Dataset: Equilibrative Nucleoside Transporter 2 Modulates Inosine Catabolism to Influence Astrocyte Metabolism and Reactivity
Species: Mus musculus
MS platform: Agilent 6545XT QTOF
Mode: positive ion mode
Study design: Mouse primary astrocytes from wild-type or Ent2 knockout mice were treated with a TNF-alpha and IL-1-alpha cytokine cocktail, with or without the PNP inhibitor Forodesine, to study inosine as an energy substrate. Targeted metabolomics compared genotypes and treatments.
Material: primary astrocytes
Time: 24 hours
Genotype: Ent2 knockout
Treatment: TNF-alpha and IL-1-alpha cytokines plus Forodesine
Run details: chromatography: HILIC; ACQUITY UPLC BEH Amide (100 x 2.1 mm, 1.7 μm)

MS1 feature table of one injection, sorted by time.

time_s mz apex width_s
126 288.005 5.4e2 4
126 95.024 4.3e2 8
126 82.914 3.4e2 5
127 83.911 1.4e3 24
127 343.005 7.9e2 5
127 199.970 6.0e2 4
127 83.085 4.9e2 20
127 204.925 4.6e2 4
127 186.953 4.6e2 5
127 235.001 4.5e2 3
127 188.951 4.4e2 4
127 398.275 4.2e2 3
127 341.008 4.0e2 3
127 81.913 3.8e2 6
127 114.893 3.2e2 2
127 399.346 7.9e2 15
127 109.101 7.2e2 22
127 78.984 7.1e2 5
127 109.064 6.0e2 5
127 111.044 5.6e2 22
127 123.117 5.5e2 21
127 229.155 5.5e2 4
127 202.927 4.2e2 4
127 91.033 3.5e2 3
127 57.043 2.8e2 5
128 149.024 1.5e3 12
128 427.377 6.5e2 20
128 128.070 6.4e2 16
128 141.091 4.8e2 20
128 116.071 4.2e2 19
128 268.103 3.4e2 5
128 96.044 2.7e2 6
128 95.086 1.0e3 21
128 198.123 7.1e2 5
128 96.922 6.8e2 11
128 112.895 6.8e2 15
128 337.151 6.5e2 6
128 425.362 4.6e2 19
128 121.064 4.3e2 11
128 323.139 4.2e2 2
128 313.095 3.5e2 3
129 281.189 1.1e3 7
129 169.085 7.1e2 15
129 127.075 6.3e2 16
129 108.044 3.4e2 6
129 112.076 3.3e2 5
129 80.948 6.9e2 13
129 202.179 6.6e2 47
129 695.341 5.2e2 6
129 71.086 4.0e2 10
130 81.070 9.2e2 20
130 125.071 8.5e2 18
130 244.153 3.8e2 6
130 199.983 3.6e2 9
130 165.090 3.2e2 9
130 402.232 3.2e2 4
130 292.181 3.0e2 3
130 314.092 2.8e2 3
130 86.990 1.3e3 6
130 140.016 1.0e3 5
130 73.011 9.1e2 4
130 138.066 8.4e2 5
130 251.982 4.0e2 20
130 653.357 4.0e2 5
130 226.180 2.8e2 8
130 74.060 2.5e2 4
131 98.060 1.5e3 7
131 144.065 1.5e3 6
131 102.055 9.0e2 6
131 183.076 7.5e2 6
131 125.096 5.8e2 8
131 239.046 4.0e2 3
131 90.037 3.7e2 4
131 223.068 1.5e3 5
131 155.081 1.3e3 5
131 170.044 7.3e2 6
131 96.056 4.9e2 6
131 57.034 4.3e2 13
131 195.138 4.1e2 20
131 83.050 3.8e2 15
131 139.032 3.8e2 5
132 107.049 1.4e3 6
132 56.049 1.4e3 6
132 93.070 1.0e3 15
132 223.976 8.8e2 21
132 167.107 7.8e2 22
132 144.011 6.4e2 4
132 80.050 4.6e2 17
132 341.188 4.3e2 8
132 85.028 1.2e3 12
132 157.043 8.1e2 6
132 243.040 7.4e2 4
132 141.101 4.6e2 4
132 143.080 3.2e2 4
132 196.169 3.2e2 3
133 70.065 1.4e3 10
133 119.035 1.3e3 9
133 115.076 8.3e2 21
133 190.015 7.9e2 9
133 200.094 7.1e2 11
133 199.090 5.3e2 7
133 395.042 5.3e2 8
133 173.081 3.8e2 7
133 226.107 3.4e2 7
133 59.049 2.8e2 8
133 79.054 1.1e3 7
133 131.049 1.0e3 6
133 239.186 8.6e2 7
133 339.194 7.3e2 8
133 154.033 4.6e2 6
133 300.100 3.9e2 3
133 149.059 3.5e2 5
133 211.133 3.4e2 9
133 210.050 3.4e2 3
134 269.088 1.4e3 11
134 91.054 1.1e3 9
134 89.042 8.2e2 8
134 147.988 7.7e2 6
134 156.048 7.5e2 8
134 124.086 5.1e2 38
134 181.123 3.9e2 19
134 134.046 3.9e2 3
134 231.025 3.8e2 19
134 127.112 3.0e2 6
134 171.100 2.5e2 4
134 356.034 1.6e3 5
134 99.044 9.1e2 14
134 247.073 7.0e2 12
134 121.101 7.0e2 21
134 94.040 6.5e2 14
134 297.154 5.7e2 8
134 167.068 4.1e2 9
134 109.051 4.0e2 5
134 105.070 4.0e2 13
134 359.124 3.9e2 3
134 447.343 3.6e2 10
134 393.286 2.9e2 6
135 117.023 6.2e2 4
135 293.074 3.8e2 10
135 240.043 1.1e3 5
135 146.060 9.9e2 7
135 205.096 8.2e2 7
135 144.080 4.7e2 7
135 257.068 3.3e2 4
135 208.107 3.3e2 6
135 237.195 3.2e2 4
135 121.040 2.6e2 4
136 253.075 1.2e3 4
136 95.060 1.1e3 6
136 201.101 1.1e3 10
136 96.080 8.0e2 20
136 182.080 7.2e2 18
136 156.077 6.4e2 6
136 196.053 6.4e2 4
136 227.095 6.0e2 6
136 118.066 5.1e2 9
136 122.096 4.4e2 13
136 112.088 4.0e2 3
136 117.057 3.6e2 3
136 196.168 3.5e2 30
136 175.001 3.3e2 12
136 243.130 3.2e2 8
136 154.086 3.5e2 16
136 165.054 3.5e2 18
137 132.080 1.4e3 7
137 143.081 3.1e2 3
137 139.050 7.2e2 15
137 179.106 4.1e2 11
138 242.125 1.4e3 8
138 75.055 4.8e2 2
138 156.140 3.9e2 10
138 383.183 3.7e2 9
138 81.913 2.3e2 4
138 421.328 4.3e2 16
138 391.284 3.8e2 18
138 108.080 3.4e2 5
138 329.157 2.9e2 7
139 139.075 6.5e2 20
139 153.091 5.6e2 21
139 155.070 5.5e2 14
139 313.051 3.8e2 8
139 89.059 2.9e2 10
139 225.206 2.6e2 4
139 253.127 6.3e2 6
139 327.141 3.7e2 9
139 94.065 3.5e2 8
139 275.110 2.8e2 2
140 73.085 5.8e2 20
140 119.087 4.1e2 18
140 198.121 3.4e2 3
140 288.288 3.1e2 4
140 135.080 3.0e2 14
140 100.040 1.2e3 5
140 326.091 9.3e2 10
140 215.137 5.1e2 6
140 206.090 4.1e2 3
140 216.080 3.9e2 4
140 162.021 3.7e2 5
140 173.092 3.4e2 3
140 323.146 3.1e2 7
140 108.044 3.0e2 5
140 286.173 2.8e2 5
141 395.089 1.1e3 9
141 98.006 9.5e2 5
141 309.042 7.4e2 12
141 200.096 7.4e2 9
141 386.083 7.0e2 8
141 247.057 5.7e2 4
141 102.055 4.4e2 4
141 85.065 4.2e2 21
141 118.012 3.9e2 2
141 250.987 2.7e2 6
141 355.117 1.5e3 10
141 98.975 1.4e3 28
141 213.032 1.2e3 4
141 228.098 1.0e3 5
141 82.065 1.0e3 28
141 250.080 1.0e3 4
141 306.049 9.8e2 5
141 222.084 9.5e2 5
141 101.070 9.3e2 4
141 168.011 8.9e2 5
141 102.001 5.3e2 4
141 233.058 5.0e2 4
141 173.037 4.9e2 3
141 99.099 4.8e2 23
141 359.128 4.7e2 11
141 183.079 4.5e2 4
141 180.102 4.5e2 14
141 157.169 4.0e2 39
141 267.040 3.8e2 4
141 129.066 3.8e2 4
141 545.142 3.8e2 2
141 189.033 3.0e2 2
141 211.070 2.9e2 2
141 161.037 2.8e2 2
141 377.185 2.7e2 2
141 165.091 2.6e2 3
142 322.022 6.1e2 4
142 126.001 5.8e2 5
142 183.101 5.1e2 20
142 188.037 4.4e2 4
142 308.046 9.1e2 13
142 95.024 8.5e2 6
142 55.054 5.7e2 22
142 276.179 5.0e2 7
142 129.101 4.7e2 20
142 325.167 4.0e2 4
143 223.020 9.3e2 4
143 156.048 6.8e2 4
143 82.998 5.0e2 30
143 170.127 5.0e2 3
143 173.074 4.8e2 3
143 303.185 1.5e3 8
143 90.055 1.3e3 4
143 109.076 1.3e3 10
143 159.059 1.2e3 5
143 128.016 1.1e3 5
143 202.107 1.0e3 4
143 123.055 6.7e2 23
143 174.124 6.3e2 9
143 231.084 6.0e2 4
143 356.138 4.9e2 2
143 324.006 4.6e2 4
143 118.122 4.3e2 16
143 158.050 3.5e2 2
144 266.074 1.1e3 7
144 212.992 7.1e2 3
144 124.076 6.0e2 3
144 103.039 5.7e2 5
144 216.031 5.4e2 21
144 113.115 4.6e2 16
144 196.143 4.6e2 5
144 133.104 3.7e2 7
144 393.285 3.4e2 11
144 237.195 3.1e2 5
144 228.965 2.9e2 2
144 113.058 1.0e3 21
144 194.117 8.6e2 45
144 184.096 7.4e2 4
144 87.044 4.8e2 5
144 59.049 3.8e2 5
145 100.075 8.3e2 5
145 197.176 3.8e2 5
145 157.085 3.6e2 20
145 90.111 3.3e2 4
145 271.194 3.1e2 6
145 104.071 1.1e3 11
145 193.119 1.0e3 4
145 156.139 3.4e2 4
146 134.081 5.8e2 7
146 160.901 4.1e2 9
146 144.927 8.5e2 8
146 216.170 5.1e2 3
146 124.025 4.0e2 24
146 103.955 3.9e2 12
147 222.113 4.5e2 24
147 128.953 1.4e3 8
147 233.059 2.6e2 2
148 162.013 5.8e2 2
149 198.196 8.8e2 19
149 128.126 3.5e2 9
150 203.048 1.4e3 6
150 135.068 1.1e3 4
150 129.011 4.7e2 2
150 342.122 1.0e3 3
150 159.002 7.7e2 4
150 153.010 6.6e2 3
150 78.005 6.5e2 12
150 134.060 6.3e2 6
150 181.005 6.2e2 4
150 275.979 5.1e2 7
150 69.070 4.8e2 9
150 90.110 3.5e2 8
150 497.021 3.0e2 2
151 262.002 7.4e2 4
151 519.381 4.6e2 14
151 198.123 3.9e2 9
151 297.960 3.5e2 7
151 196.144 3.3e2 8
151 152.978 2.4e2 6
151 86.060 1.1e3 5
151 143.154 4.1e2 26
152 204.226 5.2e2 16
152 134.118 4.3e2 5
152 281.988 3.8e2 5
152 56.049 3.5e2 5
152 185.015 6.8e2 9
152 198.086 6.7e2 3
152 172.181 3.8e2 12
153 300.100 8.5e2 3
153 383.183 5.3e2 8
153 117.023 4.1e2 8
153 133.031 3.1e2 3
153 374.022 1.1e3 3
153 221.059 7.7e2 3
153 389.996 5.9e2 2
153 305.025 4.5e2 2
153 394.121 4.0e2 2
154 159.064 1.4e3 10
154 159.114 7.0e2 9
154 358.049 3.3e2 3
155 139.050 1.5e3 3
155 121.040 5.4e2 4
155 95.060 1.2e3 2
155 299.043 6.8e2 2
155 87.044 3.0e2 3
156 283.069 1.5e3 2
156 277.061 1.1e3 2
156 219.043 7.8e2 4
156 96.068 7.0e2 2
156 160.096 2.8e2 4
156 318.238 1.2e3 4
156 100.076 5.7e2 16
157 130.159 1.0e3 45
157 303.184 1.0e3 3
157 58.029 4.6e2 2
157 281.988 2.5e2 2
158 137.097 4.2e2 7
158 168.149 4.1e2 3
158 152.978 3.2e2 4
158 143.117 7.0e2 10
158 342.232 5.1e2 6
158 410.231 3.6e2 3
158 56.049 3.4e2 9
159 454.220 4.9e2 8
159 170.989 2.9e2 7
159 186.086 7.3e2 4
159 102.055 7.2e2 13
159 121.101 5.3e2 15
159 109.101 4.4e2 13
159 183.102 3.3e2 10
159 141.091 3.3e2 5
160 178.086 1.2e3 9
160 342.194 1.0e3 2
160 138.066 9.7e2 10
160 197.176 9.0e2 4
160 152.057 6.3e2 7
160 152.070 5.3e2 18
160 156.138 4.6e2 9
160 114.066 4.4e2 15
160 427.376 4.1e2 10
160 127.075 3.9e2 12
160 153.091 3.6e2 13
160 121.040 3.4e2 3
160 105.954 2.8e2 3
160 115.076 5.7e2 13
160 149.023 4.9e2 14
160 399.346 4.2e2 14
160 59.073 3.6e2 4
160 233.014 2.8e2 2
161 83.060 1.5e3 46
161 81.045 6.0e2 8
161 223.977 5.6e2 13
161 225.131 5.5e2 46
161 140.068 5.0e2 8
161 128.070 3.8e2 10
161 231.025 3.6e2 17
161 155.070 3.4e2 4
161 123.055 1.2e3 7
